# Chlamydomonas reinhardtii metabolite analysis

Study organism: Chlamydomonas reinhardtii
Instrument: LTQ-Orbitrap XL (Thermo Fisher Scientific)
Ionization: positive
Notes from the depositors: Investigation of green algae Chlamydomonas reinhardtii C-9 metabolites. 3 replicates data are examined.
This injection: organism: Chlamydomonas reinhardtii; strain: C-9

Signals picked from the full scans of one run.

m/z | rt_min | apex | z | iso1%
587.303 | 5.80 | 3.8e4 | - | -
204.105 | 5.80 | 3.8e4 | - | -
677.246 | 5.85 | 1.6e5 | 1 | 46
427.681 | 5.85 | 8.6e4 | 2 | 55
430.243 | 5.85 | 7.3e4 | 1 | 22
206.102 | 5.85 | 3.7e4 | - | -
628.240 | 5.85 | 3.6e4 | - | -
911.419 | 5.85 | 3.3e4 | - | -
410.660 | 5.85 | 3.2e4 | - | -
320.127 | 5.85 | 3.0e4 | - | -
339.183 | 5.90 | 1.7e5 | 2 | 34
1331.755 | 5.90 | 1.6e5 | 1 | 69
518.288 | 5.90 | 1.5e5 | 1 | 25
1263.664 | 5.90 | 1.2e5 | 1 | 71
355.158 | 5.90 | 1.1e5 | 2 | 28
259.092 | 5.90 | 9.4e4 | - | -
776.464 | 5.90 | 8.6e4 | - | -
843.454 | 5.90 | 8.0e4 | - | -
159.113 | 5.90 | 6.3e4 | - | -
700.448 | 5.90 | 5.7e4 | - | -
1004.500 | 5.90 | 4.9e4 | 1 | 56
693.346 | 5.90 | 4.7e4 | - | -
1148.598 | 5.90 | 4.7e4 | 2 | 99
543.808 | 5.90 | 4.4e4 | 2 | 65
739.342 | 5.90 | 4.3e4 | - | -
674.865 | 5.90 | 4.2e4 | - | -
725.443 | 5.90 | 4.0e4 | - | -
771.723 | 5.90 | 3.5e4 | - | -
723.365 | 5.90 | 3.3e4 | - | -
694.401 | 5.94 | 1.5e5 | 1 | 27
411.203 | 5.94 | 8.2e4 | - | -
647.235 | 5.94 | 6.8e4 | 1 | 41
378.046 | 5.94 | 5.5e4 | - | -
1324.784 | 5.94 | 4.7e4 | - | -
1121.732 | 5.94 | 4.0e4 | - | -
609.302 | 5.94 | 3.0e4 | - | -
635.364 | 5.99 | 1.7e5 | 1 | 35
762.263 | 5.99 | 1.3e5 | 1 | 44
358.655 | 5.99 | 1.0e5 | - | -
473.311 | 5.99 | 1.0e5 | - | -
551.853 | 5.99 | 9.9e4 | 2 | 38
491.321 | 5.99 | 9.2e4 | - | -
301.285 | 5.99 | 7.7e4 | - | -
359.655 | 5.99 | 7.1e4 | - | -
699.356 | 5.99 | 6.7e4 | 1 | 38
535.270 | 5.99 | 6.5e4 | - | -
633.415 | 5.99 | 6.3e4 | - | -
346.164 | 5.99 | 6.0e4 | - | -
329.268 | 5.99 | 5.6e4 | - | -
236.028 | 5.99 | 4.7e4 | - | -
659.363 | 5.99 | 3.9e4 | - | -
716.304 | 5.99 | 3.0e4 | - | -
349.321 | 6.04 | 1.4e5 | 1 | 30
814.988 | 6.04 | 9.3e4 | - | -
235.175 | 6.04 | 8.0e4 | - | -
186.112 | 6.04 | 6.8e4 | - | -
233.915 | 6.04 | 5.9e4 | - | -
1136.597 | 6.04 | 5.9e4 | 2 | 155
435.289 | 6.04 | 3.8e4 | - | -
228.232 | 6.04 | 3.7e4 | - | -
818.982 | 6.04 | 3.0e4 | - | -
583.414 | 6.09 | 1.6e5 | 1 | 36
150.951 | 6.09 | 9.8e4 | - | -
816.985 | 6.09 | 6.3e4 | - | -
480.984 | 6.09 | 5.7e4 | - | -
179.951 | 6.09 | 5.0e4 | - | -
478.986 | 6.09 | 4.4e4 | - | -
626.076 | 6.09 | 4.4e4 | - | -
616.177 | 6.09 | 4.4e4 | - | -
360.311 | 6.09 | 3.9e4 | - | -
238.967 | 6.09 | 3.2e4 | - | -
482.981 | 6.09 | 3.1e4 | - | -
236.969 | 6.15 | 7.0e4 | - | -
178.993 | 6.15 | 6.7e4 | - | -
198.025 | 6.15 | 6.5e4 | - | -
471.295 | 6.15 | 6.0e4 | - | -
489.306 | 6.15 | 4.3e4 | - | -
450.321 | 6.15 | 4.0e4 | - | -
214.002 | 6.15 | 3.7e4 | - | -
651.359 | 6.19 | 1.8e5 | 1 | 30
621.271 | 6.19 | 1.3e5 | 1 | 39
633.348 | 6.19 | 7.6e4 | 1 | 35
171.100 | 6.19 | 6.1e4 | - | -
172.976 | 6.19 | 5.8e4 | - | -
1135.589 | 6.19 | 5.5e4 | 2 | 114
235.169 | 6.19 | 3.7e4 | - | -
436.306 | 6.24 | 1.3e5 | 1 | 31
342.264 | 6.24 | 1.2e5 | - | -
912.360 | 6.24 | 9.0e4 | 1 | 60
1360.760 | 6.24 | 7.5e4 | - | -
435.167 | 6.24 | 6.0e4 | 1 | 36
810.212 | 6.24 | 4.1e4 | 1 | 58
235.171 | 6.24 | 3.7e4 | - | -
381.120 | 6.24 | 3.5e4 | - | -
378.023 | 6.24 | 3.3e4 | - | -
644.385 | 6.24 | 3.2e4 | - | -
888.410 | 6.24 | 3.0e4 | 2 | 77
666.370 | 6.29 | 1.9e5 | 1 | 35
319.274 | 6.29 | 1.2e5 | - | -
671.325 | 6.29 | 1.2e5 | 1 | 39
235.185 | 6.29 | 9.9e4 | 1 | 18
235.176 | 6.29 | 8.6e4 | - | -
649.343 | 6.29 | 8.6e4 | 1 | 40
631.332 | 6.29 | 6.4e4 | - | -
594.278 | 6.29 | 5.8e4 | - | -
810.443 | 6.29 | 5.0e4 | 2 | 81
419.665 | 6.29 | 4.6e4 | 2 | 65
376.028 | 6.29 | 4.5e4 | - | -
810.884 | 6.29 | 4.5e4 | - | -
190.090 | 6.29 | 4.3e4 | - | -
235.188 | 6.29 | 4.3e4 | - | -
469.279 | 6.29 | 4.2e4 | - | -
1123.719 | 6.29 | 3.9e4 | 1 | 67
1134.581 | 6.29 | 3.4e4 | - | -
236.113 | 6.34 | 9.0e4 | - | -
950.337 | 6.34 | 4.7e4 | 1 | 48
664.354 | 6.38 | 1.0e5 | 1 | 30
227.103 | 6.38 | 7.1e4 | - | -
420.673 | 6.38 | 6.6e4 | 2 | 55
669.309 | 6.38 | 6.0e4 | 1 | 37
378.027 | 6.38 | 3.1e4 | - | -
544.816 | 6.44 | 1.4e5 | 2 | 71
217.057 | 6.44 | 7.9e4 | - | -
647.327 | 6.44 | 5.0e4 | - | -
412.230 | 6.44 | 3.6e4 | - | -
1127.657 | 6.48 | 1.4e5 | 3 | 223
1128.993 | 6.48 | 1.0e5 | - | -
481.664 | 6.48 | 7.4e4 | - | -
1660.937 | 6.48 | 7.3e4 | 1 | 22
1661.271 | 6.48 | 6.8e4 | - | -
1660.603 | 6.48 | 6.1e4 | 1 | 48
1135.653 | 6.48 | 6.0e4 | - | -
978.337 | 6.48 | 5.0e4 | 1 | 46
1134.983 | 6.48 | 4.2e4 | - | -
165.048 | 6.53 | 1.5e5 | - | -
496.230 | 6.53 | 9.0e4 | 1 | 23
1126.006 | 6.53 | 7.9e4 | 3 | 179
1132.979 | 6.53 | 5.5e4 | 3 | 227
338.342 | 6.53 | 3.4e4 | - | -
259.202 | 6.57 | 1.6e5 | - | -
248.044 | 6.57 | 1.4e5 | - | -
1688.505 | 6.57 | 1.2e5 | 2 | 214
318.300 | 6.57 | 6.7e4 | - | -
818.412 | 6.57 | 5.7e4 | - | -
850.887 | 6.57 | 5.7e4 | - | -
891.502 | 6.57 | 5.0e4 | - | -
1129.327 | 6.57 | 4.9e4 | - | -
922.525 | 6.57 | 4.1e4 | - | -
293.186 | 6.57 | 4.1e4 | - | -
874.946 | 6.57 | 4.1e4 | - | -
1128.660 | 6.61 | 1.6e5 | 1 | 15
1690.979 | 6.61 | 1.4e5 | 2 | 209
416.228 | 6.61 | 1.1e5 | - | -
847.377 | 6.61 | 6.9e4 | 1 | 55
232.067 | 6.61 | 6.4e4 | - | -
253.988 | 6.61 | 6.2e4 | - | -
1621.827 | 6.61 | 6.0e4 | - | -
1660.269 | 6.61 | 5.8e4 | - | -
1362.263 | 6.61 | 5.5e4 | - | -
497.661 | 6.61 | 3.8e4 | - | -
612.208 | 6.61 | 3.7e4 | - | -
1115.554 | 6.61 | 3.7e4 | - | -
380.220 | 6.61 | 3.6e4 | - | -
204.124 | 6.65 | 7.1e4 | - | -
1135.318 | 6.65 | 6.3e4 | 1 | 38
150.536 | 6.65 | 5.8e4 | - | -
822.910 | 6.65 | 4.7e4 | - | -
602.297 | 6.65 | 4.1e4 | 3 | 129
334.165 | 6.65 | 3.9e4 | - | -
403.097 | 6.65 | 3.9e4 | - | -
1135.987 | 6.65 | 3.6e4 | - | -
1138.638 | 6.65 | 3.5e4 | - | -
164.082 | 6.69 | 1.7e5 | - | -
335.162 | 6.69 | 1.5e5 | - | -
1702.518 | 6.69 | 1.4e5 | 2 | 181
164.101 | 6.69 | 1.3e5 | - | -
1253.531 | 6.69 | 1.1e5 | - | -
164.103 | 6.69 | 1.1e5 | - | -
890.498 | 6.69 | 1.0e5 | - | -
357.144 | 6.69 | 8.4e4 | - | -
164.108 | 6.69 | 7.5e4 | - | -
1143.678 | 6.69 | 5.9e4 | - | -
164.069 | 6.69 | 5.7e4 | - | -
164.070 | 6.69 | 5.6e4 | - | -
1143.011 | 6.69 | 5.6e4 | - | -
376.026 | 6.69 | 5.3e4 | - | -
667.239 | 6.69 | 5.3e4 | - | -
850.385 | 6.69 | 5.3e4 | - | -
1114.552 | 6.69 | 4.3e4 | 2 | 102
235.190 | 6.69 | 4.2e4 | - | -
610.211 | 6.69 | 4.0e4 | - | -
411.996 | 6.69 | 3.9e4 | - | -
307.989 | 6.69 | 3.6e4 | - | -
1092.878 | 6.69 | 3.1e4 | - | -
380.087 | 6.69 | 3.1e4 | - | -
411.128 | 6.73 | 1.2e5 | - | -
401.100 | 6.73 | 1.2e5 | - | -
305.189 | 6.73 | 8.5e4 | - | -
176.075 | 6.73 | 7.9e4 | - | -
194.549 | 6.73 | 7.8e4 | - | -
349.145 | 6.73 | 7.7e4 | - | -
1080.217 | 6.73 | 6.8e4 | - | -
311.001 | 6.73 | 6.3e4 | - | -
395.151 | 6.73 | 6.0e4 | - | -
260.982 | 6.73 | 4.9e4 | - | -
175.578 | 6.73 | 4.9e4 | - | -
385.122 | 6.73 | 4.6e4 | - | -
1081.554 | 6.73 | 4.5e4 | - | -
1092.544 | 6.73 | 4.3e4 | - | -
378.026 | 6.73 | 3.6e4 | - | -
984.970 | 6.73 | 3.6e4 | 2 | 133
186.074 | 6.73 | 3.4e4 | - | -
550.410 | 6.73 | 3.2e4 | - | -
309.986 | 6.73 | 3.0e4 | - | -
164.099 | 6.78 | 1.5e5 | - | -
1619.823 | 6.78 | 1.4e5 | - | -
482.672 | 6.78 | 1.1e5 | 2 | 58
238.026 | 6.78 | 7.8e4 | - | -
946.366 | 6.78 | 5.6e4 | - | -
427.157 | 6.78 | 4.6e4 | - | -
839.388 | 6.78 | 4.5e4 | 1 | 63
876.357 | 6.78 | 3.7e4 | - | -
260.008 | 6.78 | 3.2e4 | - | -
324.155 | 6.82 | 7.9e4 | - | -
824.317 | 6.82 | 5.5e4 | - | -
235.170 | 6.82 | 4.0e4 | - | -
261.102 | 6.82 | 4.0e4 | - | -
851.385 | 6.82 | 3.9e4 | 2 | 74
918.435 | 6.82 | 3.5e4 | - | -
1133.041 | 6.82 | 3.1e4 | 2 | 92
473.686 | 6.86 | 6.6e4 | 2 | 45
908.509 | 6.95 | 1.9e5 | 1 | 57
449.675 | 6.95 | 1.9e5 | 2 | 54
489.307 | 6.95 | 5.8e4 | 1 | 31
898.344 | 6.95 | 5.0e4 | 1 | 46
245.186 | 6.95 | 4.7e4 | - | -
172.956 | 6.95 | 4.5e4 | - | -
277.158 | 6.95 | 3.2e4 | - | -
551.853 | 7.00 | 1.3e5 | - | -
330.239 | 7.00 | 4.0e4 | - | -
259.092 | 7.00 | 3.9e4 | - | -
358.270 | 7.00 | 3.1e4 | - | -
151.042 | 7.05 | 1.3e5 | - | -
847.878 | 7.05 | 4.9e4 | - | -
587.286 | 7.05 | 3.2e4 | - | -
167.013 | 7.11 | 1.7e5 | - | -
352.161 | 7.11 | 4.6e4 | - | -
463.291 | 7.11 | 4.0e4 | - | -
946.311 | 7.16 | 8.8e4 | 1 | 55
661.275 | 7.16 | 3.4e4 | 1 | 28
551.351 | 7.21 | 1.9e5 | - | -
376.028 | 7.21 | 5.8e4 | - | -
390.662 | 7.21 | 5.0e4 | 2 | 53
1123.634 | 7.21 | 3.9e4 | - | -
810.888 | 7.21 | 3.6e4 | - | -
215.158 | 7.21 | 3.1e4 | - | -
976.322 | 7.25 | 1.1e5 | 1 | 40
316.212 | 7.25 | 9.5e4 | - | -
378.042 | 7.25 | 9.4e4 | 1 | 11
235.185 | 7.25 | 9.2e4 | - | -
482.664 | 7.25 | 7.9e4 | 2 | 42
378.046 | 7.25 | 7.2e4 | 1 | 15
376.048 | 7.25 | 6.0e4 | - | -
376.025 | 7.25 | 4.6e4 | - | -
161.029 | 7.25 | 3.0e4 | - | -
171.153 | 7.25 | 3.0e4 | - | -
541.615 | 7.30 | 1.6e5 | - | -
235.175 | 7.30 | 7.1e4 | - | -
1149.764 | 7.30 | 3.3e4 | - | -
150.076 | 7.34 | 1.3e5 | - | -
1218.306 | 7.34 | 8.7e4 | - | -
1218.808 | 7.34 | 6.1e4 | 1 | 37
283.104 | 7.34 | 5.0e4 | - | -
378.024 | 7.34 | 4.3e4 | - | -
1255.532 | 7.34 | 3.9e4 | - | -
245.095 | 7.34 | 3.0e4 | - | -
178.035 | 7.39 | 1.9e5 | - | -
194.118 | 7.39 | 6.6e4 | - | -
1125.995 | 7.39 | 5.5e4 | 1 | 35
1231.820 | 7.39 | 5.3e4 | 2 | 120
309.004 | 7.39 | 5.1e4 | - | -
383.032 | 7.39 | 4.0e4 | - | -
1335.870 | 7.39 | 3.5e4 | 1 | 70
552.355 | 7.43 | 4.8e4 | - | -
482.215 | 7.48 | 3.3e4 | - | -
839.889 | 7.48 | 3.0e4 | - | -
401.114 | 7.53 | 7.2e4 | - | -
238.026 | 7.58 | 6.1e4 | - | -
1126.330 | 7.58 | 4.5e4 | - | -
824.318 | 7.58 | 3.3e4 | - | -
261.101 | 7.58 | 3.2e4 | - | -
1232.823 | 7.63 | 7.0e4 | - | -
250.093 | 7.63 | 6.7e4 | - | -
475.664 | 7.63 | 6.5e4 | 2 | 56
917.933 | 7.63 | 3.8e4 | 2 | 109
948.327 | 7.68 | 1.8e5 | 1 | 45
151.061 | 7.68 | 1.5e5 | - | -
928.318 | 7.68 | 5.1e4 | 1 | 36
316.212 | 7.68 | 4.4e4 | - | -
996.275 | 7.68 | 4.1e4 | - | -
183.042 | 7.73 | 1.0e5 | - | -
175.053 | 7.73 | 5.0e4 | - | -
378.239 | 7.73 | 4.5e4 | - | -
1123.636 | 7.78 | 4.6e4 | - | -
609.299 | 7.78 | 3.2e4 | - | -
175.002 | 7.78 | 3.1e4 | - | -
274.081 | 7.83 | 1.8e5 | - | -
182.104 | 7.83 | 1.3e5 | 1 | 9
224.038 | 7.83 | 1.2e5 | - | -
352.088 | 7.83 | 7.9e4 | - | -
564.135 | 7.83 | 7.4e4 | - | -
292.058 | 7.83 | 6.5e4 | - | -
534.936 | 7.83 | 6.2e4 | - | -
810.372 | 7.83 | 4.8e4 | 2 | 104
360.077 | 7.83 | 4.7e4 | - | -
598.607 | 7.83 | 4.2e4 | 3 | 86
512.077 | 7.83 | 4.2e4 | - | -
514.074 | 7.83 | 3.9e4 | - | -
284.069 | 7.83 | 3.6e4 | - | -
216.049 | 7.83 | 3.2e4 | - | -
638.344 | 7.83 | 3.2e4 | 2 | 78
466.678 | 7.83 | 3.0e4 | 2 | 59
486.155 | 7.88 | 6.6e4 | - | -
878.434 | 7.88 | 5.7e4 | 2 | 83
316.223 | 7.88 | 4.7e4 | - | -
156.019 | 7.88 | 4.5e4 | - | -
463.042 | 7.88 | 3.2e4 | - | -
413.141 | 7.93 | 1.4e5 | 1 | 14
295.066 | 7.93 | 1.1e5 | 1 | 15
344.254 | 7.98 | 1.1e5 | 1 | 15
1080.886 | 7.98 | 9.5e4 | - | -
158.096 | 7.98 | 8.4e4 | - | -
562.838 | 7.98 | 6.2e4 | - | -
838.926 | 7.98 | 4.7e4 | - | -
229.141 | 7.98 | 4.7e4 | - | -
279.170 | 8.03 | 1.0e5 | - | -
376.028 | 8.03 | 4.1e4 | - | -
397.129 | 8.03 | 4.0e4 | - | -
257.186 | 8.03 | 3.3e4 | - | -
384.115 | 8.08 | 1.8e5 | 1 | 15
378.042 | 8.08 | 7.5e4 | - | -
266.233 | 8.08 | 6.1e4 | - | -
278.117 | 8.08 | 5.0e4 | - | -
449.276 | 8.08 | 3.1e4 | - | -
162.058 | 8.08 | 3.1e4 | - | -
151.035 | 8.12 | 7.5e4 | - | -
562.336 | 8.12 | 7.5e4 | - | -
153.048 | 8.12 | 6.3e4 | - | -
810.941 | 8.12 | 5.6e4 | - | -
153.051 | 8.12 | 4.7e4 | - | -
1234.302 | 8.17 | 1.3e5 | 1 | 45
194.067 | 8.17 | 1.2e5 | - | -
481.656 | 8.17 | 9.8e4 | 2 | 58
247.092 | 8.17 | 9.1e4 | - | -
396.662 | 8.17 | 6.9e4 | 2 | 35
810.385 | 8.17 | 5.6e4 | - | -
761.314 | 8.17 | 4.6e4 | 1 | 40
1226.318 | 8.17 | 3.8e4 | - | -
609.261 | 8.17 | 3.7e4 | - | -
373.244 | 8.17 | 3.3e4 | - | -
175.023 | 8.17 | 3.1e4 | - | -
368.127 | 8.20 | 6.4e4 | - | -
962.307 | 8.20 | 5.0e4 | 1 | 41
874.946 | 8.20 | 4.4e4 | - | -
1239.257 | 8.20 | 4.4e4 | 1 | 55
421.653 | 8.20 | 3.0e4 | - | -
822.352 | 8.24 | 3.8e4 | - | -
411.638 | 8.24 | 3.3e4 | - | -
1361.762 | 8.29 | 1.1e5 | - | -
352.113 | 8.29 | 5.6e4 | - | -
962.514 | 8.29 | 4.9e4 | 2 | 58
411.700 | 8.29 | 3.4e4 | 2 | 44
411.627 | 8.29 | 3.2e4 | 2 | 46
259.092 | 8.29 | 3.0e4 | - | -
1120.729 | 8.32 | 1.6e5 | 1 | 20
844.310 | 8.32 | 1.3e5 | 1 | 42
1619.823 | 8.32 | 1.1e5 | 1 | 95
342.239 | 8.32 | 1.0e5 | 1 | 19
812.919 | 8.32 | 9.8e4 | - | -
381.652 | 8.32 | 9.5e4 | 2 | 55
235.185 | 8.32 | 9.3e4 | - | -
1148.760 | 8.32 | 6.1e4 | - | -
1080.218 | 8.32 | 6.0e4 | 1 | 106
382.152 | 8.32 | 5.1e4 | 2 | 54
1643.648 | 8.32 | 4.7e4 | 1 | 69
415.949 | 8.32 | 3.3e4 | - | -
1430.601 | 8.32 | 3.2e4 | 1 | 90
411.652 | 8.35 | 1.4e5 | 2 | 54
411.656 | 8.35 | 1.3e5 | 2 | 64
1231.820 | 8.35 | 6.0e4 | - | -
1221.075 | 8.35 | 4.2e4 | 2 | 172
606.806 | 8.35 | 3.1e4 | 2 | 69
383.654 | 8.39 | 1.2e5 | 2 | 37
962.012 | 8.39 | 5.0e4 | 1 | 58
411.705 | 8.39 | 3.8e4 | 2 | 37
381.657 | 8.39 | 3.6e4 | - | -
411.683 | 8.42 | 1.1e5 | 2 | 52
152.057 | 8.42 | 7.4e4 | - | -
546.332 | 8.42 | 6.6e4 | 1 | 23
334.112 | 8.42 | 6.1e4 | - | -
